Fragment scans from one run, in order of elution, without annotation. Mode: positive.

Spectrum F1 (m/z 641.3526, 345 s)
83.0849;38, 139.0419;30, 140.0682;62, 149.0931;32, 196.1040;39, 196.9540;30, 210.1407;30, 211.1159;30, 227.1276;100, 260.1429;30, 284.1630;32, 393.2379;36, 399.2449;43, 454.2516;52, 493.1919;32, 577.3447;30, 607.3961;33, 623.3542;57

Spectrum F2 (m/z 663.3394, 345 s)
110.1106;24, 229.1567;21, 276.9541;22, 309.1650;21, 323.1279;21, 335.0317;22, 349.2282;21, 388.2786;28, 411.2019;23, 429.0769;22, 433.2006;23, 455.2718;24, 466.3113;23, 591.3865;23, 607.4232;26, 625.3801;22, 635.1302;22, 663.3358;100

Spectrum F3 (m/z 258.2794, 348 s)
80.9497;19, 96.0891;11, 98.1054;10, 100.9674;9, 109.1033;16, 110.1023;14, 122.1046;13, 135.1225;22, 152.1576;15, 171.1204;8, 204.1809;10, 207.1329;15, 211.2113;13, 225.1546;16, 239.2050;14, 240.2672;9, 242.1908;16, 258.2817;100

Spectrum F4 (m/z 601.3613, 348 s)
141.0889;52, 169.1265;33, 171.0992;31, 174.9803;31, 211.9111;34, 213.1109;36, 221.0777;32, 227.1237;52, 331.1461;39, 347.2510;32, 356.7542;31, 413.2552;100, 423.2987;33, 473.6941;33, 509.3168;32, 514.2999;33, 583.3443;46, 583.4465;32

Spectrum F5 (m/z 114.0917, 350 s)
85.0626;24, 114.0919;100

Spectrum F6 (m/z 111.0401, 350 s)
77.0119;77, 79.0192;100, 83.0831;47, 87.0042;38, 88.0234;88, 96.0098;73, 98.0188;55, 99.0073;53, 109.0368;73

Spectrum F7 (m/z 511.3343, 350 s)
129.0477;41, 187.1154;39, 223.1336;47, 227.0677;37, 247.1815;46, 249.0008;37, 261.1731;34, 275.1935;36, 293.2115;37, 329.1052;49, 396.2436;40, 402.6802;49, 431.2828;51, 451.2890;41, 459.1953;41, 507.4877;43, 509.3146;100, 511.3357;37

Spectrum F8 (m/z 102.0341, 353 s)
79.0153;45, 80.9855;50, 88.0226;100, 97.0288;57

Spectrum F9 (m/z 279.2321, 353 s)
93.0699;71, 126.0281;57, 130.0909;100, 137.1287;17, 159.0084;69, 165.1378;93, 167.1390;60, 213.9213;49, 237.1068;56, 262.0381;31, 263.2321;71, 263.8756;36

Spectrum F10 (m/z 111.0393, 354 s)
79.0153;11, 87.0023;100, 88.0215;12, 96.0078;44, 97.0286;50, 99.0152;45, 99.9153;6, 108.0343;36, 109.0160;53, 111.0429;17

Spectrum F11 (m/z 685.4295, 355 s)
155.1119;44, 168.0835;42, 182.1604;49, 199.1165;38, 201.1147;38, 212.0760;36, 213.1630;38, 235.1333;40, 303.2253;38, 308.2585;45, 333.2366;38, 355.0663;46, 378.1721;51, 406.2985;38, 551.2832;37, 669.4595;38, 683.3882;44, 685.4257;100

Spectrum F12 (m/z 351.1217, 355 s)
80.9496;55, 111.0555;37, 175.1144;44, 217.1549;36, 229.1153;39, 236.9292;47, 294.2064;46, 294.2780;42, 296.2695;30, 304.2682;35, 306.1818;30, 311.1307;23, 313.1925;23, 314.9329;31, 327.9449;31, 336.2153;24, 349.2281;44, 351.1228;100

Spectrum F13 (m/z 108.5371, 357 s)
97.5156;40, 98.5117;100, 99.0014;15

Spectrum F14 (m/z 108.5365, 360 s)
96.3217;19, 97.5115;32, 98.5125;100, 101.3552;9, 103.2210;7

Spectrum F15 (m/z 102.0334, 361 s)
88.0230;100, 97.0304;84

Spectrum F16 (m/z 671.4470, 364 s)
91.0518;24, 93.0718;24, 95.0863;22, 99.0429;21, 224.1384;24, 238.9837;21, 251.1825;23, 253.1398;23, 293.2217;26, 327.1713;30, 365.2106;23, 414.7731;25, 430.2553;22, 451.0440;23, 488.0179;26, 643.3175;22, 666.9979;23, 671.4475;100

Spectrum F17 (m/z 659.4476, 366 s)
115.0759;42, 177.1247;45, 177.1433;43, 254.1562;45, 293.2321;41, 315.1765;43, 328.1683;43, 359.7266;46, 389.2351;45, 413.1999;54, 413.2484;50, 417.3279;43, 423.3354;44, 496.2784;54, 613.3809;47, 641.4183;100, 657.3860;60, 657.4343;43

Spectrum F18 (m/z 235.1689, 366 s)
127.0771;14, 130.9950;11, 135.1133;8, 177.1275;16, 179.1046;26, 205.0227;15, 223.1369;4, 235.1665;100

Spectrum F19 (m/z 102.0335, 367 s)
79.0178;34, 88.0229;100, 97.0314;58, 100.0049;22, 100.0327;63

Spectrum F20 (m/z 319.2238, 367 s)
88.0720;28, 89.0654;37, 154.1455;39, 173.1340;46, 179.1334;30, 207.1345;23, 219.1430;21, 230.8822;39, 281.1453;21, 289.6992;23, 291.1764;28, 293.0689;25, 295.1349;30, 297.0814;32, 301.2105;26, 304.1471;39, 317.3169;44, 319.2227;100

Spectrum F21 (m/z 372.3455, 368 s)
95.0868;35, 119.0897;27, 178.1263;32, 182.0666;37, 187.0357;26, 207.1802;25, 241.1554;28, 282.2361;26, 301.2968;27, 304.2917;48, 306.3131;100, 307.3178;68, 316.2977;35, 335.1902;37, 336.3256;94, 337.3280;92, 355.1264;32, 372.3507;66

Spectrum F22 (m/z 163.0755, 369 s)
105.0344;57, 125.9857;20, 140.0094;24, 146.0551;17, 151.0609;24, 163.0726;100

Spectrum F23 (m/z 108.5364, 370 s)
87.6247;30, 89.5049;40, 98.5128;100, 98.7069;19

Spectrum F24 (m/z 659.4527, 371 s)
109.0181;45, 165.0969;49, 215.1461;68, 221.1101;48, 241.1615;90, 255.1872;45, 263.2397;50, 307.2054;46, 327.2361;45, 348.3668;54, 393.2615;57, 453.3481;52, 487.2937;48, 497.1289;48, 605.2986;55, 605.4200;63, 623.4306;100, 641.4543;73

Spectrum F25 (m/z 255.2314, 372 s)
95.0848;39, 149.1295;55, 153.1277;51, 168.1454;59, 171.0397;30, 199.1726;36, 202.1011;100, 219.2104;57, 219.9145;55, 221.1514;35, 249.0039;31

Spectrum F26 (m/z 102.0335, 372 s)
79.0153;100, 88.0224;95, 93.1044;50, 95.0325;94, 97.0277;100, 100.0386;72

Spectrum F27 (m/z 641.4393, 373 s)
95.0847;65, 158.9758;56, 159.1112;53, 167.1133;52, 177.1274;54, 189.1185;65, 222.1044;61, 227.1246;57, 236.1740;55, 239.1498;59, 252.1855;64, 275.1276;56, 361.2628;58, 427.2752;60, 579.3833;59, 605.4326;66, 623.4210;74, 639.3973;100

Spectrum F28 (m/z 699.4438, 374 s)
96.0916;23, 111.9287;25, 125.0925;27, 163.1080;25, 174.1004;29, 176.1524;23, 205.0909;25, 247.0566;21, 381.1743;21, 386.2873;26, 438.7336;26, 461.2851;23, 572.9539;21, 683.4714;22, 696.4107;22, 697.3658;26, 697.4332;28, 699.4446;100

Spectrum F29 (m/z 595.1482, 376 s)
149.0247;8, 149.0664;3, 150.0267;3, 174.1135;3, 179.0986;3, 192.8769;3, 193.0508;22, 253.0955;3, 269.0443;4, 385.0887;15, 386.0945;3, 533.1122;5, 536.2730;3, 577.0038;3, 577.1326;100, 578.1370;32, 578.3008;5, 579.1420;14

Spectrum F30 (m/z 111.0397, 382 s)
87.0042;100, 88.0233;76, 99.0148;90, 106.0352;73

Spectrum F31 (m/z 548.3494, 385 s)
117.0870;35, 127.1509;45, 144.0821;40, 167.1107;38, 171.1775;45, 177.1167;40, 188.1028;43, 227.1263;54, 240.1376;45, 274.1754;38, 339.2402;49, 426.7205;38, 449.2978;43, 451.3582;37, 468.3900;37, 527.0054;48, 541.0298;38, 548.3522;100

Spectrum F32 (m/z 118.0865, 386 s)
97.9931;6, 118.0865;100

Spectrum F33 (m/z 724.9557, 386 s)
85.1019;20, 89.0630;19, 99.0844;22, 123.0817;20, 124.0829;20, 133.0868;35, 167.1069;19, 180.1083;19, 221.1395;20, 243.1599;21, 279.0953;20, 312.1414;19, 317.1699;19, 552.3384;19, 683.3879;23, 722.4749;100, 722.9800;80, 724.9544;44

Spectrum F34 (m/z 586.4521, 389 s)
90.0644;18, 105.0713;20, 123.0796;19, 133.0837;32, 206.1028;21, 256.1695;18, 287.2612;26, 319.1914;19, 329.2424;20, 331.2836;19, 383.2458;19, 395.2867;19, 469.8641;19, 551.3628;25, 566.3606;23, 567.3954;25, 569.4246;22, 586.4525;100

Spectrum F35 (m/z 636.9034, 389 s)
109.1012;40, 117.0893;38, 133.0842;74, 137.0962;41, 177.1115;51, 177.1301;44, 223.1278;41, 289.6923;46, 337.2077;42, 565.3075;46, 596.3782;42, 601.0901;41, 626.4180;75, 628.3998;44, 634.4268;67, 634.4993;40, 634.9290;69, 636.9022;100

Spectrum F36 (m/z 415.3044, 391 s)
107.0881;16, 123.1171;17, 134.0500;19, 141.0196;22, 141.1266;16, 147.1166;18, 187.0233;16, 215.0130;16, 235.0816;15, 264.2213;18, 315.1518;14, 327.1484;16, 378.7098;17, 393.2025;14, 393.6796;16, 401.2614;14, 413.4343;15, 415.3040;100

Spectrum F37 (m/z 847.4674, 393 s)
181.1236;22, 223.1307;22, 227.1306;20, 232.9194;21, 322.9564;20, 338.1866;23, 339.9400;20, 349.1539;20, 353.2183;19, 373.2362;19, 421.2192;19, 429.1744;29, 483.3526;19, 568.2526;19, 681.8456;25, 807.9999;24, 845.4764;25, 847.4641;100

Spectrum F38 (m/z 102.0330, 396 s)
79.0188;48, 88.0225;98, 97.0282;100, 98.0325;52, 99.0172;53, 100.0346;52

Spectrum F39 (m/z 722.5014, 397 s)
87.0424;21, 125.0925;20, 140.0705;25, 171.1229;18, 177.1227;20, 184.0731;19, 211.1274;19, 227.1246;25, 237.1373;21, 247.2086;23, 291.2287;24, 337.1090;21, 462.2248;20, 545.3063;19, 651.3698;20, 685.4160;20, 705.4882;40, 722.5010;100

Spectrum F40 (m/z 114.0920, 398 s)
77.5939;2, 114.0914;100

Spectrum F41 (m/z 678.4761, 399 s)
109.1178;35, 125.0925;42, 145.0981;36, 181.1022;34, 189.1295;32, 193.1200;67, 197.1240;36, 221.1485;33, 247.2079;65, 253.2189;38, 259.2075;30, 271.1751;30, 365.1500;38, 375.3747;40, 453.3421;44, 471.3734;30, 643.4452;36, 678.4714;100

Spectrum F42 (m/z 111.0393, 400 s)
79.0171;54, 87.0027;80, 99.0132;100, 99.9770;16, 100.9094;45, 106.0127;84, 106.9523;45

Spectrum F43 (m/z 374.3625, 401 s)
99.0805;15, 213.0904;21, 276.2894;12, 283.2655;22, 306.8465;17, 310.3492;13, 313.1959;20, 313.3261;15, 321.3293;14, 333.2002;14, 337.2709;18, 339.2182;18, 347.1137;17, 353.1322;21, 355.3135;22, 356.3110;12, 356.3448;18, 374.3679;100

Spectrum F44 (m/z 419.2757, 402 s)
133.0804;13, 136.9215;14, 155.0995;17, 157.0964;12, 163.0739;26, 165.0841;15, 233.1165;11, 241.1985;15, 271.2437;16, 283.0447;11, 299.3467;17, 319.3190;14, 329.1916;12, 402.2772;13, 403.2587;16, 405.3172;14, 410.2630;18, 419.2759;100

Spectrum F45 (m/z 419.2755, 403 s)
85.1048;21, 100.1201;19, 155.0723;19, 155.0970;19, 157.0865;24, 163.0735;46, 173.0920;21, 198.0016;25, 208.9723;21, 226.0503;21, 228.2435;20, 249.1451;20, 267.1732;30, 276.2036;20, 319.2221;21, 402.2869;19, 417.2181;24, 419.2769;100

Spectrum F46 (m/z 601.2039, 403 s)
97.0979;10, 133.0840;13, 191.1435;11, 195.1281;11, 217.1257;10, 221.1461;14, 233.0762;15, 320.2292;11, 381.0899;25, 383.1095;11, 386.1623;12, 429.3034;11, 474.3041;10, 515.0889;13, 527.0962;13, 583.0381;11, 592.1070;10, 601.2057;100

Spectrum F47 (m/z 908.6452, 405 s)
127.0860;32, 133.0874;40, 163.1487;31, 175.1066;50, 207.1373;30, 309.1458;32, 319.1168;29, 345.2682;31, 431.2128;36, 458.8079;34, 511.3556;31, 535.2932;32, 565.2948;34, 603.4563;31, 753.3975;29, 766.3850;37, 901.3860;34, 908.6440;100

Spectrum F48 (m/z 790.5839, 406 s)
89.0596;16, 111.0848;16, 133.0865;33, 255.8258;22, 286.1468;14, 293.2216;15, 315.0633;16, 330.0831;15, 387.2411;15, 451.2213;17, 493.3462;18, 531.7708;14, 533.3168;15, 543.3813;16, 687.6039;14, 770.4348;14, 773.5679;17, 790.5879;100

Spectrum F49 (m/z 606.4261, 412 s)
137.0589;52, 189.1103;70, 191.1085;53, 200.1024;53, 215.1062;51, 228.1264;68, 261.1731;52, 263.1237;51, 278.0071;56, 278.1895;51, 297.2867;69, 322.2352;77, 337.1017;100, 364.7094;71, 493.3199;57, 569.4047;62, 597.8094;63, 606.4259;79

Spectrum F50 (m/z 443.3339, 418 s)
89.0578;7, 95.0829;7, 109.0990;7, 178.1182;6, 210.1291;6, 227.2474;7, 237.0576;7, 253.2061;5, 259.0419;10, 299.2951;6, 333.1022;6, 376.6774;8, 390.3063;6, 399.2328;6, 420.6807;5, 425.3254;7, 427.3038;6, 443.3340;100

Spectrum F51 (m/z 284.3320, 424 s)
80.9479;7, 95.0868;8, 121.1027;3, 139.1123;6, 153.1298;14, 205.1934;12, 216.9178;9, 217.0701;7, 231.0513;7, 241.1060;8, 248.9915;3, 249.1860;13, 253.1494;9, 256.8063;4, 267.2448;7, 284.3297;100

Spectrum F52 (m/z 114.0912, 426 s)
114.0911;100, 114.1119;3, 114.1863;6

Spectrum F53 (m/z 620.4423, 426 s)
113.1372;17, 153.0565;16, 183.1036;13, 205.1508;14, 257.2111;13, 285.1795;14, 297.2184;13, 298.1685;14, 305.2575;13, 312.1242;13, 329.2317;16, 446.3241;14, 535.2796;13, 569.6804;14, 612.8595;14, 613.1745;15, 614.1052;13, 620.4417;100

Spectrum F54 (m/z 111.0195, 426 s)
88.0122;83, 99.0123;87, 100.0267;100

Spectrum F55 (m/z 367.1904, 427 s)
89.0579;23, 97.0999;21, 114.0589;24, 131.0883;30, 132.0871;21, 144.9306;23, 158.9983;21, 160.9622;27, 200.1194;25, 291.1288;26, 305.3131;24, 320.8131;21, 321.8751;25, 324.3228;26, 330.1341;27, 343.2139;28, 350.1913;31, 367.1917;100

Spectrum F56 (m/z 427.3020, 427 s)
149.1272;20, 181.1237;23, 199.0522;26, 243.0269;17, 255.0985;19, 265.2467;21, 282.2763;18, 311.2963;47, 326.7152;26, 329.6647;27, 351.2971;22, 361.3197;23, 367.1827;56, 383.2966;22, 397.3488;22, 412.3600;17, 425.2833;41, 427.3008;100

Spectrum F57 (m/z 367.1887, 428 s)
89.0578;39, 97.0685;30, 101.0592;26, 114.0544;45, 142.9388;100, 153.0293;35, 159.0033;45, 160.9444;34, 274.1919;66, 278.0635;36, 287.2274;36, 314.2770;42, 324.0147;33, 324.3283;42, 331.1930;29, 351.3191;35, 365.1397;59, 367.1885;84

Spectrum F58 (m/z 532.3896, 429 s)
127.1442;19, 134.0960;21, 137.1310;23, 189.1131;18, 209.0614;23, 239.1375;19, 275.1606;19, 302.1393;23, 356.2961;21, 395.4881;20, 435.3711;29, 450.2845;20, 470.1871;26, 475.6906;21, 529.3592;36, 530.3540;30, 530.4286;26, 532.3873;100

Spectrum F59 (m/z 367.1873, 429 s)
106.0864;29, 125.1013;42, 135.1131;36, 149.1416;46, 231.2112;34, 243.0513;39, 256.2584;28, 271.0800;39, 287.2340;41, 290.0203;41, 309.2050;39, 324.0217;37, 324.3188;34, 333.1965;41, 338.1974;60, 348.2924;29, 365.1497;31, 367.1864;100

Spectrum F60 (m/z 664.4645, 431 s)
109.0970;22, 148.0391;28, 158.0922;22, 184.0767;36, 185.1320;25, 187.1145;22, 199.1446;21, 203.1793;24, 213.0411;20, 239.1222;22, 261.1956;27, 387.2530;20, 432.8738;27, 557.3914;21, 629.4566;20, 645.3817;21, 662.3956;33, 664.4658;100

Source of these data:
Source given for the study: Homo sapiens
Instrument: maXis
Preparation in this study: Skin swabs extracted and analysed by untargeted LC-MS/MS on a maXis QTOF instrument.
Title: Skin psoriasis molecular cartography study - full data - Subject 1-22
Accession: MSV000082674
